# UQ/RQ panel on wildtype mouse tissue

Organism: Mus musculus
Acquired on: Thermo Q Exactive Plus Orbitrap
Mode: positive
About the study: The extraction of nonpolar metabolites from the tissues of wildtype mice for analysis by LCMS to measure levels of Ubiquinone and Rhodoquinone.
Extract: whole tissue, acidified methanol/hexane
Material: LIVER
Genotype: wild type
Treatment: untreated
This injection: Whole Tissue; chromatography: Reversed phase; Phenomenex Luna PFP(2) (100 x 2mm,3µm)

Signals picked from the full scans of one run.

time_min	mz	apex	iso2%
6.05	645.450	2.7e4	-
6.05	787.601	2.2e4	-
6.05	737.538	2.0e4	-
6.05	751.526	1.6e4	-
6.05	809.568	1.5e4	-
6.06	673.488	3.1e4	-
6.06	955.717	2.6e4	-
6.06	813.613	2.2e4	-
6.06	787.586	2.1e4	-
6.06	888.772	1.9e4	-
6.06	859.676	1.8e4	-
6.06	765.529	1.8e4	-
6.06	829.615	1.7e4	-
6.06	952.720	1.5e4	-
6.08	677.472	2.3e4	-
6.08	785.584	2.2e4	-
6.08	811.580	2.1e4	-
6.08	827.594	1.8e4	-
6.08	731.547	1.4e4	-
6.08	962.718	1.3e4	-
6.09	890.656	2.2e4	-
6.09	947.698	2.0e4	-
6.09	732.552	2.0e4	-
6.09	946.715	1.8e4	-
6.09	687.438	1.7e4	-
6.09	757.579	1.7e4	-
6.09	648.477	1.6e4	-
6.09	703.417	1.6e4	-
6.09	963.721	1.6e4	-
6.09	786.601	1.5e4	-
6.10	825.579	2.0e4	-
6.10	691.498	1.4e4	-
6.10	730.568	1.4e4	-
6.11	612.546	2.6e4	-
6.11	630.482	1.4e4	-
6.11	975.796	1.3e4	-
6.12	995.741	2.2e4	-
6.12	634.569	1.9e4	-
6.12	672.534	1.8e4	-
6.12	974.817	1.5e4	-
6.14	763.521	1.5e4	-
6.17	630.477	1.3e4	-
6.18	916.687	3.1e4	-
6.18	649.441	1.9e4	-
6.18	880.647	1.7e4	-
6.18	623.508	1.7e4	-
6.18	842.687	1.7e4	-
6.18	667.613	1.7e4	-
6.18	853.609	1.5e4	-
6.18	608.551	1.4e4	-
6.18	753.518	1.3e4	-
6.19	654.607	3.0e4	-
6.19	890.672	2.3e4	-
6.19	648.473	1.7e4	-
6.19	773.570	1.7e4	-
6.19	813.607	1.7e4	-
6.19	967.713	1.5e4	-
6.20	925.700	3.4e4	-
6.20	863.654	2.9e4	-
6.20	669.440	2.8e4	-
6.20	694.636	2.7e4	-
6.20	942.710	2.6e4	-
6.20	679.480	2.2e4	-
6.20	642.605	1.7e4	-
6.20	755.566	1.4e4	-
6.20	829.626	1.3e4	-
6.20	965.718	1.3e4	-
6.21	727.454	2.9e4	-
6.21	626.580	1.9e4	-
6.21	703.401	1.8e4	-
6.21	660.499	1.8e4	-
6.21	605.418	1.7e4	-
6.21	614.484	1.5e4	-
6.21	617.486	1.5e4	-
6.22	637.602	1.3e4	-
6.22	655.605	1.3e4	-
6.23	682.631	2.3e4	-
6.23	635.452	1.9e4	-
6.24	855.645	2.5e4	-
6.24	750.527	1.4e4	-
6.26	996.753	1.7e4	-
6.26	748.553	1.4e4	-
6.27	880.628	2.1e4	-
6.27	935.220	1.5e4	-
6.27	605.409	1.5e4	-
6.27	642.499	1.4e4	-
6.28	636.592	2.7e4	-
6.28	871.559	2.6e4	-
6.28	698.430	2.3e4	-
6.28	677.481	1.9e4	-
6.28	800.581	1.4e4	-
6.29	675.508	1.9e4	-
6.29	985.699	1.7e4	-
6.29	872.580	1.5e4	-
6.29	725.450	1.4e4	-
6.30	879.629	3.4e4	-
6.30	750.654	2.8e4	22
6.30	687.442	2.0e4	-
6.30	675.496	1.7e4	-
6.31	752.509	2.1e4	-
6.31	859.677	1.5e4	-
6.32	930.741	2.0e4	-
6.32	827.603	1.8e4	-
6.32	731.562	1.7e4	-
6.32	809.566	1.6e4	-
6.33	703.420	1.7e4	-
6.33	957.723	1.6e4	-
6.34	787.588	2.2e4	-
6.34	888.744	1.8e4	-
6.34	835.596	1.7e4	-
6.34	823.591	1.5e4	-
6.34	733.548	1.3e4	-
6.35	900.787	3.0e4	-
6.35	916.696	2.9e4	-
6.35	676.443	2.1e4	-
6.35	799.574	2.0e4	-
6.35	838.609	1.3e4	-
6.37	602.524	2.2e4	-
6.37	925.235	1.6e4	-
6.37	693.475	1.5e4	-
6.38	887.703	3.4e4	-
6.38	793.577	1.9e4	-
6.38	950.686	1.5e4	-
6.38	912.223	1.3e4	-
6.39	797.564	2.1e4	-
6.39	880.750	1.7e4	-
6.39	926.236	1.5e4	-
6.40	737.546	2.7e4	-
6.40	651.444	2.0e4	-
6.40	888.772	1.8e4	-
6.40	624.418	1.6e4	-
6.40	837.589	1.6e4	-
6.41	631.479	3.1e4	-
6.41	649.433	2.9e4	-
6.41	951.687	2.8e4	-
6.41	926.703	2.6e4	-
6.41	619.435	2.4e4	-
6.41	843.711	2.4e4	-
6.41	683.431	2.4e4	-
6.41	859.690	2.3e4	-
6.41	840.682	2.3e4	-
6.41	688.529	2.2e4	-
6.41	687.443	2.2e4	-
6.41	757.581	2.1e4	-
6.41	961.699	2.1e4	-
6.41	659.529	2.1e4	-
6.41	773.559	2.0e4	-
6.41	759.565	2.0e4	-
6.41	764.531	2.0e4	-
6.41	809.584	1.9e4	-
6.41	674.502	1.8e4	-
6.41	767.540	1.8e4	-
6.41	627.464	1.7e4	-
6.41	795.594	1.6e4	-
6.41	743.551	1.4e4	-
6.41	791.558	1.4e4	-
6.41	763.527	1.3e4	-
6.42	785.571	2.6e4	-
6.42	820.744	1.8e4	-
6.42	652.626	1.3e4	-
6.43	863.650	3.4e4	-
6.43	825.719	3.3e4	-
6.43	916.690	3.1e4	-
6.43	811.579	2.9e4	-
6.43	649.440	2.8e4	-
6.43	963.716	2.2e4	-
6.43	810.549	1.9e4	-
6.43	835.595	1.8e4	-
6.43	716.553	1.7e4	-
6.43	605.416	1.6e4	-
6.43	861.621	1.6e4	-
6.43	781.597	1.5e4	-
6.43	776.570	1.5e4	-
6.43	973.739	1.4e4	-
6.43	608.602	1.4e4	-
6.44	843.701	2.2e4	-
6.44	651.447	1.5e4	-
6.44	829.617	1.5e4	-
6.45	630.482	1.5e4	-
6.45	948.709	1.4e4	-
6.46	672.533	1.9e4	-
6.46	635.462	1.9e4	-
6.48	613.617	3.4e4	-
6.48	785.564	2.7e4	-
6.48	787.583	2.5e4	-
6.48	799.560	2.5e4	-
6.48	601.518	2.4e4	-
6.48	773.566	2.3e4	-
6.48	967.712	2.2e4	-
6.48	774.582	1.7e4	-
6.48	731.548	1.6e4	-
6.48	755.566	1.5e4	-
6.48	821.613	1.5e4	-
6.48	739.514	1.4e4	-
6.48	691.499	1.3e4	-
6.49	901.681	1.6e4	-
6.49	648.465	1.4e4	-
6.50	927.699	2.4e4	-
6.50	750.519	1.5e4	-
6.51	809.579	1.4e4	-
6.55	753.518	1.5e4	-
6.55	987.718	1.4e4	-
6.56	801.593	2.7e4	-
6.56	901.665	1.9e4	-
6.56	764.523	1.8e4	-
6.56	957.714	1.8e4	-
6.56	970.736	1.5e4	-
6.56	959.712	1.4e4	-
6.57	925.799	3.3e4	-
6.57	950.842	2.2e4	-
6.58	925.689	3.0e4	-
6.58	861.626	2.2e4	-
6.58	856.650	2.1e4	-
6.58	713.434	2.0e4	-
6.58	965.716	1.8e4	-
6.58	732.549	1.8e4	-
6.58	814.646	1.7e4	-
6.58	952.704	1.5e4	-
6.58	888.746	1.4e4	-
6.59	621.435	2.9e4	-
6.59	902.727	1.4e4	-
6.61	785.573	2.8e4	-
6.61	855.646	2.3e4	-
6.61	950.813	2.2e4	-
6.61	730.560	1.5e4	-
6.62	955.777	3.3e4	-
6.62	611.582	3.1e4	-
6.62	630.623	3.1e4	-
6.62	899.776	2.9e4	-
6.62	787.580	2.1e4	-
6.62	926.702	1.9e4	-
6.62	967.713	1.7e4	-
6.62	951.832	1.6e4	-
6.62	810.554	1.6e4	-
6.62	838.607	1.5e4	-
6.62	721.498	1.4e4	-
6.62	646.461	1.4e4	-
6.62	637.598	1.4e4	-
6.62	746.554	1.4e4	-
6.64	961.713	1.5e4	-
6.65	672.522	1.7e4	-
6.66	665.633	2.2e4	-
6.66	618.627	1.7e4	-
6.66	769.597	1.7e4	-
6.66	643.440	1.6e4	-
6.66	823.599	1.6e4	-
6.67	890.660	2.6e4	-
6.67	648.468	2.1e4	-
6.67	624.599	1.9e4	-
6.67	703.402	1.8e4	-
6.67	864.641	1.8e4	-
6.67	614.811	1.7e4	-
6.67	959.723	1.7e4	-
6.67	815.635	1.3e4	-
6.68	738.508	2.4e4	-
6.68	877.748	2.3e4	-
6.68	858.672	1.9e4	-
6.68	829.615	1.6e4	-
6.68	950.680	1.4e4	-
6.69	949.690	3.2e4	-
6.69	942.723	1.8e4	-
6.70	951.676	2.5e4	-
6.70	827.606	2.0e4	-
6.70	774.579	1.8e4	-
6.70	928.702	1.7e4	-
6.70	646.760	1.6e4	-
6.70	788.598	1.6e4	-
6.70	817.592	1.5e4	-
6.70	970.731	1.4e4	-
6.70	705.512	1.3e4	-
6.71	928.716	1.9e4	-
6.72	837.595	2.4e4	-
6.72	926.684	2.1e4	-
6.72	750.529	1.7e4	-
6.72	747.549	1.4e4	-
6.73	757.589	1.6e4	-
6.73	674.493	1.3e4	-
6.74	925.708	3.3e4	-
6.74	839.667	3.2e4	-
6.74	785.569	2.2e4	-
6.74	903.664	2.2e4	-
6.74	843.720	2.1e4	-
6.74	672.536	2.1e4	-
6.74	648.475	2.0e4	-
6.74	635.458	1.9e4	-
6.74	888.777	1.9e4	-
6.74	997.768	1.9e4	-
6.74	954.736	1.6e4	-
6.74	626.398	1.5e4	-
6.74	969.734	1.5e4	-
6.74	904.654	1.4e4	-
6.75	804.709	2.7e4	-
6.75	951.704	2.1e4	-
6.75	819.597	1.7e4	-
6.75	675.503	1.7e4	-
6.75	732.557	1.7e4	-
6.75	739.511	1.4e4	-
6.76	652.630	2.7e4	-
6.76	855.639	2.3e4	-
6.76	839.679	2.3e4	-
6.76	687.449	1.7e4	-
6.76	648.632	1.7e4	-
6.76	825.596	1.4e4	-
6.77	821.610	1.5e4	-
6.78	861.641	1.4e4	-
6.79	778.689	3.1e4	29
6.80	955.768	2.6e4	-
6.80	830.643	1.4e4	-
6.82	766.524	2.2e4	-
6.82	858.655	2.0e4	-
6.82	810.554	1.6e4	-
6.82	827.591	1.6e4	-
6.83	929.685	2.1e4	-
6.83	840.672	2.0e4	-
6.83	819.602	1.6e4	-
6.83	760.579	1.6e4	-
6.83	940.257	1.5e4	-
6.83	823.612	1.4e4	-
6.84	677.473	2.5e4	-
6.85	899.738	3.0e4	-
6.85	737.538	1.9e4	-
6.86	963.709	2.7e4	-
6.87	645.453	3.3e4	-
6.87	811.570	2.9e4	-
6.87	949.711	2.8e4	-
6.87	855.628	2.8e4	-
6.87	602.524	2.6e4	-
6.87	785.572	2.6e4	-
6.87	953.712	2.6e4	-
6.87	799.574	2.4e4	-
6.87	619.438	2.4e4	-
6.87	903.640	2.2e4	-
6.87	965.717	2.1e4	-
6.87	928.714	2.1e4	-
6.87	793.579	2.0e4	-
6.87	802.592	1.9e4	-
6.87	755.567	1.6e4	-
6.87	786.592	1.5e4	-
6.87	730.560	1.4e4	-
6.88	653.461	2.1e4	-
6.88	927.247	2.0e4	-
6.88	693.476	1.5e4	-
6.89	882.677	2.9e4	-
6.89	651.446	2.7e4	-
6.89	650.434	2.2e4	-
6.89	605.417	1.8e4	-
6.90	652.448	2.7e4	-
6.90	964.714	2.6e4	-
6.90	672.533	1.7e4	-
6.90	946.714	1.3e4	-
6.91	929.671	2.9e4	-
6.91	732.547	1.7e4	-
6.91	967.713	1.6e4	-
6.91	914.240	1.4e4	-
6.92	823.598	1.5e4	-
6.92	731.537	1.4e4	-
6.92	810.567	1.4e4	-
6.93	874.261	2.6e4	67
6.93	856.169	2.3e4	-
6.93	667.458	1.7e4	-
6.93	748.550	1.4e4	-
6.93	603.448	1.3e4	-
6.94	649.445	3.0e4	-
6.94	872.738	2.4e4	-
6.94	926.700	2.0e4	-
6.94	775.576	2.0e4	-
6.94	783.601	1.8e4	-
6.94	738.511	1.7e4	-
6.94	646.460	1.4e4	-
6.96	673.485	3.0e4	-
6.96	890.663	2.7e4	-
6.96	945.717	1.9e4	-
6.96	788.609	1.9e4	-
6.96	759.565	1.8e4	-
6.96	974.750	1.8e4	-
6.96	842.689	1.6e4	-
6.96	653.469	1.5e4	-
6.97	813.602	2.8e4	-
6.97	801.595	2.7e4	-
6.97	827.707	2.5e4	-
6.97	659.529	2.0e4	-
6.97	942.714	1.9e4	-
6.97	771.606	1.7e4	-
6.97	732.551	1.7e4	-
6.97	809.579	1.6e4	-
6.97	815.632	1.3e4	-
6.98	773.571	2.2e4	-
6.98	903.636	2.1e4	-
6.98	859.685	1.8e4	-
6.98	667.449	1.6e4	-
6.98	904.660	1.6e4	-
6.98	757.587	1.6e4	-
6.98	656.503	1.4e4	-
6.98	814.618	1.4e4	-
6.98	861.618	1.4e4	-
6.99	905.664	3.4e4	-
6.99	855.638	1.7e4	-
7.00	916.693	3.0e4	-
7.00	973.764	2.4e4	56
7.00	957.791	1.7e4	-
